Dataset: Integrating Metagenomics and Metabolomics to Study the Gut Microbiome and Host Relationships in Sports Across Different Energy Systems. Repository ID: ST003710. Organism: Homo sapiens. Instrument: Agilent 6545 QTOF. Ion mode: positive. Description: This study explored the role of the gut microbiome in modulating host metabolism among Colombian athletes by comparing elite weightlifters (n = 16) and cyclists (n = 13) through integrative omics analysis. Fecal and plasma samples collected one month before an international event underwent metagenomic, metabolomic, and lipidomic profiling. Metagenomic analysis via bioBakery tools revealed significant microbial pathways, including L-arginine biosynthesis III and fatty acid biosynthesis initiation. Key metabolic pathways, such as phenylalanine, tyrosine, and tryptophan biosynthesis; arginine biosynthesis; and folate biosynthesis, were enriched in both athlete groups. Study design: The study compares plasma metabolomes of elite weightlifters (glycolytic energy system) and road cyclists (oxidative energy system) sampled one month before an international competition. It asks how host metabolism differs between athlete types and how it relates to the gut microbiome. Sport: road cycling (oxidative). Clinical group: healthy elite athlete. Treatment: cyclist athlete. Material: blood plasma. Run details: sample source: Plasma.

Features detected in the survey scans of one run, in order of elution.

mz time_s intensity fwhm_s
682.635 1055 3.7e3 20
754.571 1055 3.4e3 34
631.485 1055 1.8e3 11
629.380 1056 3.6e3 31
977.498 1056 2.8e3 37
923.475 1056 1.9e3 16
723.541 1056 1.7e3 16
802.581 1057 2.1e3 16
975.485 1057 2.1e3 13
805.616 1057 2.0e3 20
347.177 1058 7.4e3 5
481.285 1058 5.0e3 4
618.479 1058 2.4e3 12
194.117 1058 2.2e3 11
792.708 1058 1.8e3 9
774.272 1058 1.6e3 6
851.500 1059 2.5e3 45
107.049 1059 2.2e3 11
710.544 1059 2.0e3 8
868.515 1059 2.0e3 13
725.557 1060 7.2e3 19
798.631 1060 5.9e3 8
674.532 1060 3.6e3 25
579.499 1060 3.3e3 7
561.488 1060 3.2e3 39
279.094 1060 2.9e3 85
772.275 1060 2.4e3 33
850.636 1060 1.8e3 8
867.541 1060 1.7e3 16
879.468 1060 1.7e3 9
916.518 1060 1.7e3 5
885.512 1060 1.6e3 10
798.601 1061 7.7e3 8
305.304 1061 5.9e3 123
711.543 1061 3.3e3 19
597.511 1061 2.7e3 6
794.060 1061 1.7e3 11
568.429 1062 4.6e3 5
976.495 1062 3.9e3 42
766.693 1062 3.7e3 45
